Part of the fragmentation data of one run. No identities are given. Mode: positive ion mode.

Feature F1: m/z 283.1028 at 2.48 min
moz=119.0261 | rel=131;
moz=123.0213 | rel=275;
moz=147.0234 | rel=233;
moz=153.0338 | rel=999;
moz=162.0354 | rel=196;
moz=191.0628 | rel=241;
moz=197.1109 | rel=135;
moz=212.1486 | rel=275;
moz=219.0580 | rel=172;
moz=220.9928 | rel=295;
moz=228.1441 | rel=175;
moz=237.0686 | rel=218;
moz=265.0917 | rel=355;
moz=283.1004 | rel=280

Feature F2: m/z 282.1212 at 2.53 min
moz=91.0281 | rel=153;
moz=95.0224 | rel=178;
moz=101.0338 | rel=266;
moz=119.0256 | rel=440;
moz=121.0409 | rel=121;
moz=123.0207 | rel=999;
moz=136.0532 | rel=237;
moz=147.0229 | rel=396;
moz=148.0546 | rel=178;
moz=153.0338 | rel=153;
moz=165.0351 | rel=363;
moz=190.1053 | rel=123;
moz=218.1013 | rel=303;
moz=236.1131 | rel=171

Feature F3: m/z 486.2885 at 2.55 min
moz=84.0538 | rel=118;
moz=86.0697 | rel=96;
moz=129.0795 | rel=999;
moz=165.0367 | rel=102;
moz=197.1450 | rel=81;
moz=236.1128 | rel=111;
moz=240.1197 | rel=138;
moz=256.1158 | rel=91;
moz=258.1300 | rel=114;
moz=282.1220 | rel=104;
moz=311.1352 | rel=87;
moz=353.2104 | rel=268;
moz=354.2139 | rel=88;
moz=371.2221 | rel=247

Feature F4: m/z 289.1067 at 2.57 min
moz=144.0590 | rel=78;
moz=146.0389 | rel=106;
moz=156.0595 | rel=230;
moz=168.0605 | rel=200;
moz=170.0770 | rel=999;
moz=171.0793 | rel=111;
moz=174.0690 | rel=62;
moz=180.0622 | rel=233;
moz=182.0793 | rel=98;
moz=198.0730 | rel=77;
moz=208.0594 | rel=72;
moz=210.0749 | rel=109;
moz=216.0858 | rel=331;
moz=226.0705 | rel=81

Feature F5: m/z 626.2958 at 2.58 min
moz=120.0564 | rel=79;
moz=129.0424 | rel=92;
moz=166.0661 | rel=149;
moz=183.0584 | rel=227;
moz=187.0529 | rel=271;
moz=201.0696 | rel=348;
moz=258.0948 | rel=713;
moz=259.0990 | rel=104;
moz=327.1934 | rel=121;
moz=387.1434 | rel=95;
moz=425.1989 | rel=92;
moz=433.2185 | rel=108;
moz=623.0306 | rel=999;
moz=624.0327 | rel=246

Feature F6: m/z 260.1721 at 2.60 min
moz=85.0016 | rel=999;
moz=86.0038 | rel=55;
moz=99.0191 | rel=55;
moz=130.0421 | rel=80;
moz=132.0581 | rel=383;
moz=144.0797 | rel=169;
moz=170.0977 | rel=52;
moz=178.0685 | rel=92;
moz=184.0532 | rel=68;
moz=201.0950 | rel=146;
moz=201.9983 | rel=93;
moz=216.1336 | rel=78;
moz=241.0621 | rel=68;
moz=260.1724 | rel=126

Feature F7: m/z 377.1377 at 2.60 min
moz=172.0682 | rel=169;
moz=173.0713 | rel=25;
moz=186.0880 | rel=24;
moz=198.0512 | rel=38;
moz=200.0640 | rel=48;
moz=200.1114 | rel=42;
moz=216.0607 | rel=102;
moz=217.0641 | rel=21;
moz=235.0067 | rel=20;
moz=243.0731 | rel=999;
moz=244.0745 | rel=88;
moz=323.1900 | rel=18;
moz=359.1256 | rel=44;
moz=377.1370 | rel=321

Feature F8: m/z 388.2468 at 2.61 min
moz=84.0525 | rel=68;
moz=89.0326 | rel=999;
moz=121.0055 | rel=71;
moz=129.0793 | rel=86;
moz=133.0631 | rel=685;
moz=134.0670 | rel=73;
moz=136.0252 | rel=85;
moz=144.0438 | rel=60;
moz=154.0300 | rel=85;
moz=177.0936 | rel=303;
moz=179.0120 | rel=64;
moz=231.0490 | rel=63;
moz=241.1410 | rel=86;
moz=371.2170 | rel=112

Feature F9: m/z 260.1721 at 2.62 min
moz=85.0016 | rel=999;
moz=85.0487 | rel=41;
moz=86.0689 | rel=43;
moz=99.0187 | rel=39;
moz=117.0671 | rel=42;
moz=130.0268 | rel=65;
moz=132.0578 | rel=412;
moz=144.0799 | rel=85;
moz=178.0667 | rel=61;
moz=201.0941 | rel=168;
moz=201.9972 | rel=60;
moz=202.0969 | rel=49;
moz=216.1333 | rel=38;
moz=260.1724 | rel=182

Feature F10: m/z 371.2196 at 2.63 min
moz=89.0335 | rel=125;
moz=121.0051 | rel=131;
moz=163.0179 | rel=143;
moz=179.0154 | rel=999;
moz=180.0202 | rel=97;
moz=221.0291 | rel=114;
moz=225.0742 | rel=110;
moz=235.0074 | rel=96;
moz=237.0415 | rel=150;
moz=247.0340 | rel=96;
moz=282.0373 | rel=104;
moz=293.0351 | rel=163;
moz=341.0653 | rel=107;
moz=369.1457 | rel=132

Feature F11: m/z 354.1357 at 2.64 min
moz=130.0420 | rel=500;
moz=134.0366 | rel=221;
moz=150.0338 | rel=882;
moz=152.0491 | rel=839;
moz=163.0672 | rel=464;
moz=225.0721 | rel=366;
moz=239.0555 | rel=999;
moz=240.0571 | rel=183;
moz=249.0886 | rel=309;
moz=267.0505 | rel=224;
moz=275.1043 | rel=233;
moz=279.1012 | rel=284;
moz=281.1149 | rel=304;
moz=295.0493 | rel=332

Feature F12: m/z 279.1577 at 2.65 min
moz=84.0167 | rel=108;
moz=86.0690 | rel=210;
moz=103.0281 | rel=78;
moz=120.0567 | rel=999;
moz=121.0603 | rel=86;
moz=130.0431 | rel=78;
moz=149.0001 | rel=52;
moz=166.0669 | rel=105;
moz=176.9981 | rel=76;
moz=200.0178 | rel=53;
moz=204.0117 | rel=75;
moz=204.9958 | rel=78;
moz=220.9915 | rel=119;
moz=246.0239 | rel=130

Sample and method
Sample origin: Polyozellus atrolazulins
Mass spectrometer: impact HD
Study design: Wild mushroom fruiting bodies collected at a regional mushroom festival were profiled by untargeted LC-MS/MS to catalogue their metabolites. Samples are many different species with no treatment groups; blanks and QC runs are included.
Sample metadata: material: mushroom fruiting body tissue; extract: methanol; setting: wild collected, mushroom festival, rural
Project: Mount Pisgah Mushrooms 2019 Samples
